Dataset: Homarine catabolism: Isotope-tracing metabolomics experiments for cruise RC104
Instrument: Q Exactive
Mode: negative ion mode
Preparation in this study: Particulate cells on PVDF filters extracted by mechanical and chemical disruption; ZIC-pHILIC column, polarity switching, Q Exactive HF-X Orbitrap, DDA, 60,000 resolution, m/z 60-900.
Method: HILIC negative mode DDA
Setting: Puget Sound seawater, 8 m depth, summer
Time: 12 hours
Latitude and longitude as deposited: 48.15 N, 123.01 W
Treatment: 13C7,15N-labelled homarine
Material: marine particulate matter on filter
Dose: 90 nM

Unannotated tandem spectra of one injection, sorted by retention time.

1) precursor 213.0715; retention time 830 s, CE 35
63.9612 (497), 64.9690 (999), 65.9685 (87), 92.0493 (158), 93.0527 (176), 136.0427 (129), 137.0462 (65), 141.0005 (180), 142.0041 (256), 147.0999 (384), 148.1123 (73), 149.1155 (636), 156.0115 (88), 157.0152 (122)

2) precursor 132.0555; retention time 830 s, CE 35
50.0024 (37), 64.0180 (77), 65.0132 (124), 67.0289 (684), 71.0126 (83), 74.9925 (306), 77.0133 (45), 81.0446 (154), 91.0289 (999), 93.0000 (67), 104.0019 (35), 105.0445 (267), 115.0023 (171), 132.0556 (799)

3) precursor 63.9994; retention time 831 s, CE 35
51.0112 (32), 63.9994 (999)

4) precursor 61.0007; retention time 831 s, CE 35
60.9919 (999)

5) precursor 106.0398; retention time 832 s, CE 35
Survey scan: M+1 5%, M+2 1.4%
59.9952 (9), 64.0180 (103), 65.0133 (158), 79.0289 (7), 106.0398 (999)

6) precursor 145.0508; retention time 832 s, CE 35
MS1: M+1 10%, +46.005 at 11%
77.0133 (60), 78.9337 (61), 100.9246 (136), 102.0545 (67), 118.0399 (999), 145.0509 (448)

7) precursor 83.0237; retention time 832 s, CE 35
65.0134 (7), 65.9972 (7), 66.9579 (6), 68.0003 (9), 78.0541 (6), 83.0238 (999)

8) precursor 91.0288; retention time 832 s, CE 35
50.0024 (278), 59.9660 (49), 64.0181 (75), 64.9483 (35), 74.9895 (616), 91.0289 (999)

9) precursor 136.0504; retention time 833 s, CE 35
63.9611 (426), 68.0130 (353), 75.9933 (421), 76.9901 (589), 96.0316 (710), 106.0395 (402), 106.8439 (383), 107.8714 (371), 118.0397 (730), 136.0506 (999)

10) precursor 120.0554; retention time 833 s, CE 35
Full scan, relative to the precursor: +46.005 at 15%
61.9872 (39), 65.0133 (42), 65.9972 (17), 79.0289 (43), 93.0337 (19), 120.0556 (999)

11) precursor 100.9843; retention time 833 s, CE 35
56.9946 (216), 58.0286 (327), 69.0333 (84), 72.0655 (113), 72.0880 (106), 74.9926 (999)

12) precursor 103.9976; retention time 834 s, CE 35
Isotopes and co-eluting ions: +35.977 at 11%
54.0821 (287), 60.0079 (999), 75.9934 (302), 86.0352 (326)

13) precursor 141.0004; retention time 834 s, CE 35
63.9612 (53), 74.9926 (999), 75.9933 (34), 141.0007 (49)

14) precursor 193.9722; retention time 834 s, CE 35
61.9871 (63), 92.0945 (17), 118.1337 (16), 135.9821 (23), 162.0770 (19), 170.0365 (20), 174.9749 (15), 189.0628 (16), 191.9745 (34), 193.9724 (999)

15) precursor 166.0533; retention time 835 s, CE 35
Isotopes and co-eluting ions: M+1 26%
54.0002 (8), 55.9678 (8), 67.0290 (10), 74.9924 (25), 79.9561 (462), 80.9639 (37), 97.0395 (14), 122.0235 (13), 124.0506 (22), 136.0519 (15), 166.0535 (999)

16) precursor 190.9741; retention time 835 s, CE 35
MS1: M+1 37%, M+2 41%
74.9925 (6), 90.9701 (21), 132.9832 (20), 134.9808 (5), 150.9583 (16), 164.9385 (60), 190.9741 (999)

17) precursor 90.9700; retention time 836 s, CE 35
50.0024 (29), 55.0254 (7), 59.9660 (7), 74.9896 (108), 90.9701 (999)

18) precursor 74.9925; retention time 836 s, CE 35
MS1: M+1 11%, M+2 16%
74.9926 (999)

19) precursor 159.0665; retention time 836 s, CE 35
65.0132 (351), 74.9925 (857), 76.9900 (201), 78.9176 (999), 90.9700 (92), 93.0527 (211), 106.0399 (501), 115.0752 (84), 118.0398 (164), 119.0476 (160), 132.0557 (334), 132.9832 (144), 135.9815 (148), 159.0665 (495)

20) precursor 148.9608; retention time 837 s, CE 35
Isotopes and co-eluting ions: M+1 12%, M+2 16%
74.9925 (598), 75.9933 (14), 87.0076 (8), 90.9701 (9), 106.0399 (12), 148.9609 (999)

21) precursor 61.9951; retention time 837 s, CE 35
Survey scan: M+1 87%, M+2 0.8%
61.9871 (999), 61.9951 (254)

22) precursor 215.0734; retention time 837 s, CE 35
65.9570 (95), 66.9648 (218), 93.0527 (42), 132.9832 (29), 138.0386 (28), 142.9964 (39), 143.9996 (49), 144.0079 (42), 147.0999 (83), 148.9609 (192), 149.1155 (110), 174.9404 (49), 192.9509 (40), 215.0735 (999)

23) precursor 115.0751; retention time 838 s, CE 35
71.0126 (108), 71.0489 (155), 73.0394 (163), 74.9926 (467), 98.9563 (43), 115.0752 (999)

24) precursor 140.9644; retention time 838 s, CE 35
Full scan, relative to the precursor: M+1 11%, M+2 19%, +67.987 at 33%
63.9612 (59), 74.9926 (999), 75.9933 (17), 93.0332 (10), 140.9644 (16)

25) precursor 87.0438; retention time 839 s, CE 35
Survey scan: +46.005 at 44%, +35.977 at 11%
66.6276 (44), 69.2402 (45), 75.3667 (51), 75.5062 (52), 75.5130 (55), 78.9864 (47), 87.0439 (999)

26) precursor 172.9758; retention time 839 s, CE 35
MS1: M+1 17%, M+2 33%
65.0132 (16), 74.9925 (539), 75.9933 (14), 90.9701 (149), 91.0288 (19), 106.0398 (15), 119.0240 (25), 132.0556 (42), 132.9832 (999), 133.9839 (46), 146.0349 (34), 154.9466 (110), 154.9586 (40), 172.9760 (919)

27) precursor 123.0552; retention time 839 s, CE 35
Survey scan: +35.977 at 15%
58.0285 (192), 60.9919 (94), 63.9772 (81), 64.0180 (73), 65.0133 (145), 81.0445 (999), 82.0285 (255), 95.0600 (82), 123.0552 (994)

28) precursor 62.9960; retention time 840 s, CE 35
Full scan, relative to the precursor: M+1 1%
60.9918 (8), 62.9961 (999)

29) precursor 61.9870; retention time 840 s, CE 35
61.9871 (999), 61.9951 (256)

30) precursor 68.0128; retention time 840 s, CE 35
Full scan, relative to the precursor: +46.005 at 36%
50.0024 (360), 54.0415 (7), 65.9973 (27), 68.0130 (999)

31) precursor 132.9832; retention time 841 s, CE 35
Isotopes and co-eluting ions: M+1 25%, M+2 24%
65.0132 (14), 71.0126 (8), 74.9925 (83), 91.0289 (20), 92.0240 (6), 92.0322 (7), 93.0000 (24), 106.0398 (14), 115.0025 (11), 132.9832 (999)

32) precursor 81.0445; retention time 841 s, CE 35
64.0180 (64), 65.0133 (162), 78.9578 (28), 81.0446 (999)

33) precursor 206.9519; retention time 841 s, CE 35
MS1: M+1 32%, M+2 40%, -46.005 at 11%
74.9925 (11), 132.9832 (66), 148.9608 (7), 206.9518 (999)

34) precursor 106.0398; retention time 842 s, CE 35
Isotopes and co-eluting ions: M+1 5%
59.9953 (7), 64.0180 (115), 65.0133 (146), 79.0289 (10), 106.0398 (999)

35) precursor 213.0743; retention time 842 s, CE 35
63.9612 (95), 64.9690 (217), 65.9684 (17), 92.0493 (26), 93.0526 (31), 136.0428 (28), 137.0463 (16), 141.0005 (41), 142.0042 (43), 147.0998 (75), 149.1155 (121), 156.0115 (17), 157.0151 (24), 213.0779 (999)

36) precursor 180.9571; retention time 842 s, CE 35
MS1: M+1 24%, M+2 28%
58.0405 (19), 68.0181 (21), 74.9925 (999), 78.9579 (25), 80.9156 (21), 123.9905 (22), 137.0233 (26), 140.9645 (436), 154.0398 (26), 158.9750 (171), 180.9571 (38)

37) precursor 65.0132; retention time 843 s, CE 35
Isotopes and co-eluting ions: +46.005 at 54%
63.9612 (6), 64.0054 (21), 64.9690 (11), 65.0132 (999)

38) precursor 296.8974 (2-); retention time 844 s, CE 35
248.9238 (168), 248.9654 (242), 256.8898 (257), 256.9467 (168), 257.9275 (463), 261.9135 (999), 262.4142 (254), 270.9297 (232), 283.8961 (183), 288.9579 (558), 296.8971 (169), 314.9376 (436), 322.9183 (169), 332.9478 (210)

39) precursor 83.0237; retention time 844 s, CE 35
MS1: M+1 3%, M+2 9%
65.0132 (14), 68.0004 (6), 83.0238 (999)

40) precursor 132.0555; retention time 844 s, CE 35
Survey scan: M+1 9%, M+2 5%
50.0024 (31), 64.0180 (68), 65.0133 (136), 67.0289 (651), 74.9925 (158), 77.0132 (47), 81.0446 (165), 90.0994 (24), 91.0289 (999), 93.0001 (46), 105.0446 (288), 132.0556 (890)

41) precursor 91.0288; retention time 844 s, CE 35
50.0024 (251), 59.9660 (57), 64.0179 (71), 74.9895 (450), 91.0289 (999)

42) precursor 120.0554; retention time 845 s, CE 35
61.9871 (20), 65.0132 (39), 65.9973 (16), 69.9789 (13), 70.8762 (13), 79.0289 (44), 88.9022 (12), 93.0082 (17), 93.0333 (17), 94.9918 (12), 105.0321 (15), 120.0556 (999)

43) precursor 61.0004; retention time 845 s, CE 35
60.9919 (999)

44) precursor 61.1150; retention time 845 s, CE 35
60.9919 (999)

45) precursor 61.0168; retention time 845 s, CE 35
60.9919 (999)

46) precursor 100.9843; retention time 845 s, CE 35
56.9946 (223), 58.0286 (472), 60.9918 (141), 61.9398 (94), 74.9926 (999), 84.8729 (100)

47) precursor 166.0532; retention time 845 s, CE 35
65.9771 (9), 74.9926 (26), 79.9561 (481), 80.9639 (32), 81.0448 (10), 82.0399 (23), 83.0239 (11), 90.0085 (15), 97.0396 (25), 119.9127 (9), 124.0507 (36), 136.0519 (15), 139.0502 (10), 166.0536 (999)

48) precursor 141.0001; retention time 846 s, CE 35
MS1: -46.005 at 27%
63.9612 (80), 74.9925 (999), 75.9933 (34), 93.0332 (17), 99.0549 (13), 114.0085 (12), 131.0178 (11), 141.0004 (72)

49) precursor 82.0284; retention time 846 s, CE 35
54.9938 (17), 63.0180 (15), 64.0180 (50), 65.0133 (19), 65.9973 (103), 66.0085 (71), 82.0286 (999)

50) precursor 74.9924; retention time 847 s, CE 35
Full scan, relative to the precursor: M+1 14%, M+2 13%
59.9661 (5), 74.9926 (999)

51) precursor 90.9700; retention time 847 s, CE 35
50.0024 (33), 53.0315 (7), 59.9661 (14), 74.9895 (100), 89.0259 (7), 90.9701 (999)

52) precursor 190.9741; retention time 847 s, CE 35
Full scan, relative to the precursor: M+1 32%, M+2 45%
74.9925 (6), 90.9701 (22), 132.9832 (21), 150.9585 (23), 164.9386 (64), 172.9638 (6), 190.9741 (999)

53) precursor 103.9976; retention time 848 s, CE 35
57.9504 (205), 60.0078 (999), 64.9033 (226), 69.0571 (213), 100.1025 (221)

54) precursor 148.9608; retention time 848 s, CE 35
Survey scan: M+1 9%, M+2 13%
65.0131 (6), 69.0527 (7), 69.0552 (9), 72.9918 (10), 74.9926 (541), 75.9934 (15), 87.0076 (10), 90.9701 (14), 106.0398 (27), 122.0351 (6), 135.0101 (6), 148.9609 (999)

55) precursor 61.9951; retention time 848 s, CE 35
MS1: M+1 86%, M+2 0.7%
61.9871 (999), 61.9952 (244)

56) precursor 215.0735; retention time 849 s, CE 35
65.9570 (109), 66.9648 (237), 92.0493 (24), 93.0527 (39), 138.0385 (26), 142.9963 (40), 143.9997 (56), 144.0081 (31), 147.0999 (87), 148.9609 (128), 149.1154 (134), 174.9404 (37), 192.9511 (26), 215.0736 (999)

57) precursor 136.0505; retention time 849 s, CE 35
63.9612 (358), 65.0133 (199), 67.0289 (435), 76.9898 (201), 78.9579 (220), 88.8906 (182), 93.0335 (184), 94.0399 (380), 96.0315 (502), 106.0486 (174), 109.0395 (554), 118.0398 (533), 133.9841 (197), 136.0505 (999)

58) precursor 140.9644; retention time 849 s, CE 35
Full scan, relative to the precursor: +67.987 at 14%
63.9612 (68), 72.9198 (11), 74.9925 (999), 75.9934 (23), 93.0334 (15), 99.0552 (15), 114.0087 (11), 140.9647 (22)

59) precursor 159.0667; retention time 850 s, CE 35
65.0133 (539), 74.9925 (824), 76.9901 (236), 78.9176 (999), 91.0288 (109), 93.0525 (172), 106.0399 (747), 115.0752 (94), 118.0399 (305), 119.0476 (154), 132.0556 (587), 132.9832 (163), 135.9816 (113), 159.0665 (817)

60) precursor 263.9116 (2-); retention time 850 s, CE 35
202.9471 (247), 215.9372 (628), 221.9912 (178), 224.9423 (849), 225.4431 (302), 228.9273 (202), 237.9324 (999), 238.4326 (300), 250.9089 (325), 250.9232 (611), 251.4226 (334), 259.4280 (218), 259.9262 (330), 263.9126 (288)

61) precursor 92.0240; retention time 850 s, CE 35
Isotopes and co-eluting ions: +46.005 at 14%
50.0024 (85), 51.0058 (21), 60.8862 (15), 63.0951 (16), 64.0055 (15), 65.0133 (999), 92.0241 (670)

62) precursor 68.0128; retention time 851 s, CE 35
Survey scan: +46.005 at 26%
50.0024 (351), 60.0812 (6), 65.9973 (29), 68.0129 (999)

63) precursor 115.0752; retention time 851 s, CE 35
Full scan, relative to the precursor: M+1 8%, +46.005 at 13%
64.9952 (32), 71.0127 (90), 71.0490 (96), 73.0396 (91), 74.9925 (310), 83.1060 (37), 84.9935 (35), 115.0752 (999)

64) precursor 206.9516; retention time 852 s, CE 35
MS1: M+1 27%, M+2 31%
74.9926 (12), 132.9832 (68), 206.9518 (999)

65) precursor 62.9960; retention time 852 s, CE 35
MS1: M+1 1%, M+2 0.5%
62.9961 (999)

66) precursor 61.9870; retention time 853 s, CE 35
61.9871 (999), 61.9952 (250)

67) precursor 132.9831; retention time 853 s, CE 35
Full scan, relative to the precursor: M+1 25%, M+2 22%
65.0133 (12), 71.0126 (6), 74.9926 (87), 82.0397 (6), 91.0289 (12), 93.0000 (31), 106.0398 (15), 115.0025 (10), 132.9832 (999)

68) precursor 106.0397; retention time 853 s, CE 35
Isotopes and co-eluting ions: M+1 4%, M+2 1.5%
64.0180 (116), 65.0132 (142), 70.0332 (5), 106.0398 (999)

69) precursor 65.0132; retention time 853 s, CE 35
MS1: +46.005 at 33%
63.9613 (5), 64.0054 (27), 64.9691 (12), 65.0133 (999)

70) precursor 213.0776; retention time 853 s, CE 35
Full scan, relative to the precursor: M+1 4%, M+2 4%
63.9612 (101), 64.9690 (204), 65.9685 (15), 92.0493 (25), 93.0526 (32), 136.0427 (27), 141.0005 (37), 142.0040 (46), 147.0998 (76), 148.1122 (14), 149.1155 (114), 156.0116 (14), 157.0153 (19), 213.0779 (999)

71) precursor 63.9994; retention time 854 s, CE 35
62.9959 (12), 63.9612 (69), 63.9914 (999), 63.9995 (297)

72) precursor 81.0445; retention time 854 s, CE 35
64.0180 (50), 65.0133 (173), 78.9579 (27), 81.0445 (999)

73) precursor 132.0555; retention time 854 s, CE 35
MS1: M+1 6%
50.0024 (30), 58.0286 (55), 64.0180 (73), 65.0133 (135), 67.0289 (651), 74.9903 (32), 74.9925 (198), 77.0133 (26), 81.0446 (167), 90.0165 (42), 91.0289 (999), 92.9999 (34), 105.0446 (279), 132.0556 (795)

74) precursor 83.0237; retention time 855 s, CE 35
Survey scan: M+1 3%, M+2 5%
56.0005 (8), 65.0133 (16), 68.0004 (7), 83.0238 (999)

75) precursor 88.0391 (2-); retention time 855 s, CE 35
54.4200 (127), 61.1412 (136), 63.6927 (115), 65.3270 (114), 68.0390 (111), 69.3380 (146), 75.4783 (156), 76.9378 (126), 79.2896 (118), 88.0391 (999), 112.4686 (123), 123.6863 (118)

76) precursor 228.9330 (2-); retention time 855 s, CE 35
74.9925 (999), 202.9466 (215), 206.9516 (224), 215.9353 (252), 215.9446 (224), 218.2669 (479), 224.9422 (716), 225.4430 (630), 228.9339 (525), 237.9317 (608), 241.9232 (553), 242.4233 (261), 302.0277 (302), 330.9150 (257)

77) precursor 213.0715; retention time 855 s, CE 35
63.9612 (451), 64.9690 (999), 65.9684 (69), 92.0493 (111), 93.0526 (152), 136.0427 (133), 137.0464 (82), 141.0004 (156), 142.0040 (237), 147.0998 (338), 148.1122 (68), 149.1155 (542), 156.0115 (77), 157.0152 (116)

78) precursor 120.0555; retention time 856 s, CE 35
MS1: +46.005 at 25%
61.9871 (26), 65.0134 (30), 66.9127 (15), 72.0004 (13), 72.8816 (18), 72.8850 (15), 79.0289 (44), 86.9811 (14), 94.9919 (17), 112.1525 (13), 120.0556 (999)

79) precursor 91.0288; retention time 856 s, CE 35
50.0025 (196), 59.9659 (39), 64.0057 (24), 64.0181 (51), 74.9895 (497), 75.9609 (36), 91.0289 (999)

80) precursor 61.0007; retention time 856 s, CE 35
60.9919 (999)

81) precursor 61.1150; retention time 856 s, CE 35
60.9919 (999)

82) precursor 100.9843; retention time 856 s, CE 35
52.9287 (79), 56.9946 (278), 58.0286 (329), 60.9919 (117), 73.0282 (117), 74.9925 (999), 78.9617 (90)

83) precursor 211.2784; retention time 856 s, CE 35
63.9612 (541), 64.9690 (999), 79.9561 (22), 91.9799 (23), 92.0493 (309), 93.0333 (39), 134.0271 (34), 136.0427 (198), 141.0005 (344), 146.0965 (315), 148.1121 (501), 150.0221 (11), 156.0115 (151)

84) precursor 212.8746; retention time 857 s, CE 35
63.9612 (451), 64.9691 (999), 65.9684 (66), 92.0494 (142), 93.0527 (170), 136.0428 (130), 137.0464 (70), 141.0005 (158), 142.0042 (213), 147.0999 (359), 148.1123 (48), 149.1156 (565), 156.0114 (69), 157.0154 (95)

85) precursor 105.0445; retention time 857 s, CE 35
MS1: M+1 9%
64.0180 (239), 65.0133 (46), 75.0523 (16), 76.9901 (16), 78.0337 (28), 105.0446 (999)

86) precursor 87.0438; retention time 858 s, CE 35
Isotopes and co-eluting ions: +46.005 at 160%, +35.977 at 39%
56.1456 (45), 57.7887 (47), 59.3169 (45), 59.4144 (52), 64.2468 (65), 69.7887 (52), 76.1385 (62), 76.1860 (54), 76.1926 (50), 77.0096 (50), 79.6021 (59), 87.0439 (999)

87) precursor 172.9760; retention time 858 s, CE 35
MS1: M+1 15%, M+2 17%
65.0132 (48), 74.9925 (471), 90.9701 (139), 91.0290 (51), 106.0399 (28), 119.0239 (47), 132.0556 (116), 132.9832 (999), 133.9840 (32), 146.0348 (72), 146.0716 (25), 154.9464 (106), 154.9584 (47), 172.9760 (879)

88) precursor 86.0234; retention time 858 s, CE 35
67.0162 (91), 80.0362 (93), 83.9924 (84), 86.0235 (999)

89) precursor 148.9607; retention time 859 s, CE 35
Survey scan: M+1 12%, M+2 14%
74.9925 (596), 75.9933 (13), 87.0075 (11), 90.9323 (9), 90.9702 (12), 106.0398 (16), 148.9608 (999)

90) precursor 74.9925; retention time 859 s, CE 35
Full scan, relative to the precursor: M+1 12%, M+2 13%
74.9925 (999)

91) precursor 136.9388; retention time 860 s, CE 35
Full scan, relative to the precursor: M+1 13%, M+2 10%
93.0333 (5), 136.9390 (999)
